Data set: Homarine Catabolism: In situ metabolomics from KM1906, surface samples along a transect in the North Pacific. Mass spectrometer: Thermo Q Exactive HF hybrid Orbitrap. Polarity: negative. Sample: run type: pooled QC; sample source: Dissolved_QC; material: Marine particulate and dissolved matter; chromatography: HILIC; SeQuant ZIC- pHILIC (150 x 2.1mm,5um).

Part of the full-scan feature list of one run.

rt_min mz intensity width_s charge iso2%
4.98 180.094 3.5e5 25 - -
5.01 106.040 1.3e6 7 1 -
5.01 83.024 5.8e5 11 - -
5.08 95.979 5.9e5 9 - -
5.12 116.927 6.8e5 8 - -
5.14 109.040 2.9e5 4 - -
5.17 96.976 4.1e5 15 - -
5.20 116.927 8.3e5 9 - -
5.22 95.979 5.9e5 6 - -
5.23 200.002 2.8e5 23 - -
5.28 106.040 1.4e6 9 - -
5.28 83.024 7.7e5 5 - -
5.32 311.169 3.0e5 261 - -
5.34 137.940 9.2e5 329 - -
5.35 116.927 7.7e5 9 - -
5.45 89.023 6.0e5 40 - -
5.49 116.927 8.1e5 10 - -
5.54 106.040 1.7e6 4 - -
5.54 83.024 5.3e5 5 - -
5.54 107.035 4.4e5 4 - -
5.54 109.040 3.6e5 6 - -
5.64 96.976 4.5e5 35 - -
5.66 139.058 3.8e5 34 - -
5.77 106.040 8.3e5 4 - -
5.83 116.927 9.0e5 20 - -
5.83 114.935 5.7e5 167 - -
5.92 106.040 7.8e5 7 - -
5.98 96.976 4.2e5 16 - -
6.00 116.927 8.1e5 7 - -
6.06 96.976 4.0e5 5 - -
6.09 83.024 6.3e5 5 - -
6.14 106.040 1.5e6 9 1 -
6.14 107.035 3.3e5 4 - -
6.17 96.976 4.0e5 5 - -
6.17 101.060 3.4e5 373 - -
6.19 200.002 8.0e6 31 - -
6.22 116.927 8.1e5 16 - -
6.22 95.979 6.9e5 60 - -
6.23 201.005 6.0e5 30 1 -
6.25 201.998 3.3e5 31 - -
6.25 373.968 3.2e5 32 1 -
6.27 96.976 4.3e5 12 - -
6.45 96.976 4.1e5 8 - -
6.55 106.040 2.3e6 4 1 -
6.55 83.024 6.3e5 4 - -
6.55 107.035 5.3e5 4 - -
6.55 109.040 4.3e5 4 - -
6.55 132.056 4.0e5 4 - -
6.55 91.029 3.1e5 4 - -
6.56 80.964 6.7e5 9 - -
6.56 96.976 4.2e5 11 - -
6.58 116.927 8.1e5 15 - -
6.58 61.996 5.8e5 71 - -
6.63 87.044 4.7e5 186 - -
6.66 116.927 8.0e5 6 - -
6.80 109.040 3.7e5 6 - -
6.89 96.976 4.5e5 13 - -
7.05 87.044 3.7e5 44 - -
7.14 172.991 2.6e6 20 - -
7.31 96.976 5.0e5 19 - -
7.36 106.040 1.3e6 8 - -
7.36 61.996 5.7e5 7 - -
7.36 107.035 3.1e5 8 - -
7.39 166.054 1.4e6 609 - -
7.39 80.964 5.1e5 54 - -
7.43 116.927 9.5e5 58 - -
7.43 123.901 3.0e5 161 - -
7.46 232.925 5.0e5 56 - -
7.53 95.979 7.8e5 87 - -
7.56 76.969 1.9e6 167 - -
7.66 106.040 1.6e6 7 1 -
7.66 83.024 5.1e5 16 - -
7.66 107.035 4.3e5 7 - -
7.66 109.040 4.1e5 10 - -
7.66 132.056 3.5e5 7 - -
7.71 80.916 5.7e6 21 - -
7.71 137.940 5.1e5 71 - -
7.71 169.849 4.2e5 29 - -
7.71 167.851 3.6e5 25 - -
7.73 78.918 4.6e6 20 - -
7.73 254.882 1.5e6 22 - -
7.73 330.862 7.0e5 24 1 -
7.73 142.916 5.2e5 20 - -
7.73 140.918 4.9e5 20 - -
7.74 332.860 7.9e5 22 1 -
7.74 75.008 4.9e5 71 - -
7.74 303.681 3.8e5 12 - -
7.76 252.884 1.3e6 22 - -
7.80 116.927 8.1e5 6 - -
7.80 228.033 2.9e5 18 - -
7.87 83.024 6.0e5 9 - -
7.87 109.040 4.4e5 4 - -
7.91 116.927 8.0e5 5 - -
8.01 95.979 8.1e5 21 - -
8.06 138.019 3.4e5 12 - -
8.11 138.019 4.1e5 15 - -
8.15 106.040 2.0e6 6 - -
8.15 107.035 4.8e5 6 - -
8.15 132.056 4.5e5 6 - -
8.15 91.029 3.1e5 6 - -
8.18 235.953 3.3e5 55 - -
8.18 194.939 3.0e5 56 - -
8.25 123.901 3.1e5 15 - -
8.28 106.040 8.7e5 6 1 -
8.39 173.957 4.9e5 39 1 -
8.39 310.902 3.0e5 41 - -
8.40 154.947 1.8e6 44 - -
8.40 153.039 3.2e5 21 - -
8.43 116.927 1.1e6 41 - -
8.48 106.040 1.5e6 7 1 -
8.48 109.040 3.7e5 6 - -
8.50 172.957 4.1e6 43 - -
8.50 137.986 1.9e6 16 1 5
8.50 174.954 3.2e5 39 - -
8.59 123.901 5.1e5 26 - -
8.62 132.867 3.0e5 5 - -
8.70 94.924 4.2e5 6 - -
8.72 132.867 5.0e5 7 - -
8.73 92.927 7.0e5 11 - -
8.73 96.969 5.8e5 7 - -
8.76 94.924 5.0e5 10 - -
8.76 134.864 3.9e5 22 - -
8.76 287.912 2.8e5 25 - -
8.78 288.909 7.8e5 26 - -
8.78 187.097 5.8e5 100 - -
8.78 136.891 4.0e5 18 - -
8.81 135.944 6.4e5 8 - -
8.83 208.934 4.8e6 22 - -
8.83 210.931 2.1e6 22 - -
8.83 286.912 1.5e6 28 - -
8.84 134.894 1.2e6 16 - -
8.84 169.833 7.3e5 24 - -
8.84 167.836 5.9e5 24 - -
8.84 132.867 5.5e5 16 - -
8.84 209.934 4.9e5 22 - -
8.84 171.831 4.1e5 25 - -
8.84 98.966 3.1e5 15 - -
8.89 116.927 6.3e5 11 - -
8.91 94.924 3.5e5 7 - -
9.00 123.901 4.9e5 83 - -
9.02 135.944 6.6e5 35 - -
9.02 61.996 6.3e5 105 - -
9.06 106.040 1.3e6 8 - -
9.13 154.947 1.9e6 8 - -
9.16 61.987 3.7e6 88 - -
9.25 154.947 2.1e6 13 - -
9.25 96.976 5.4e5 101 - -
9.28 106.040 2.0e6 5 1 -
9.28 83.024 5.9e5 4 - -
9.28 109.040 5.3e5 5 - -
9.28 107.035 5.1e5 7 - -
9.28 132.056 3.2e5 9 - -
9.28 91.029 2.9e5 9 - -
9.28 145.051 2.8e5 5 - -
9.36 167.057 3.6e5 19 - -
9.38 176.993 5.4e5 15 - -
9.42 61.996 5.7e5 25 - -
9.44 106.040 6.3e5 5 - -
9.50 154.947 2.2e6 9 - -
9.50 135.944 5.6e5 16 - -
9.52 96.976 5.0e5 9 - -
9.53 106.040 1.3e6 4 - -
9.53 107.035 5.5e5 5 - -
9.63 96.976 6.1e5 10 - -
9.69 230.013 1.8e6 16 1 5
9.72 106.040 1.5e6 5 1 3
9.72 107.035 5.0e5 7 - -
9.72 132.056 3.5e5 5 - -
9.81 154.947 2.3e6 19 - -
9.85 96.976 5.3e5 22 - -
9.91 61.001 2.9e5 74 - -
9.93 106.040 1.5e6 5 - -
9.94 95.975 5.8e5 18 - -
9.94 135.944 5.3e5 27 - -
10.00 129.018 1.0e6 20 1 -
10.00 85.028 3.1e5 23 - -
10.03 154.947 2.7e6 16 - -
10.03 116.927 1.3e6 189 - -
10.03 83.024 6.0e5 4 - -
10.03 107.035 5.2e5 6 - -
10.03 109.040 5.1e5 4 - -
10.03 91.029 2.8e5 7 - -
10.11 106.040 2.0e6 4 - -
10.11 107.035 7.3e5 4 - -
10.11 61.996 6.6e5 111 - -
10.11 132.056 3.9e5 4 - -
10.11 91.029 3.1e5 4 - -
10.13 221.024 3.3e5 14 - -
10.21 154.947 2.6e6 17 - -
10.21 128.032 2.5e6 18 1 5
10.22 96.976 6.0e5 29 - -
10.25 106.040 2.3e6 4 - -
10.25 107.035 7.3e5 4 - -
10.25 132.056 5.2e5 4 - -
10.25 109.040 4.3e5 8 - -
10.25 145.051 3.0e5 4 - -
10.30 115.003 1.9e6 20 - -
10.31 71.013 5.5e5 22 - -
10.45 154.947 2.7e6 6 - -
10.47 106.040 1.1e6 5 - -
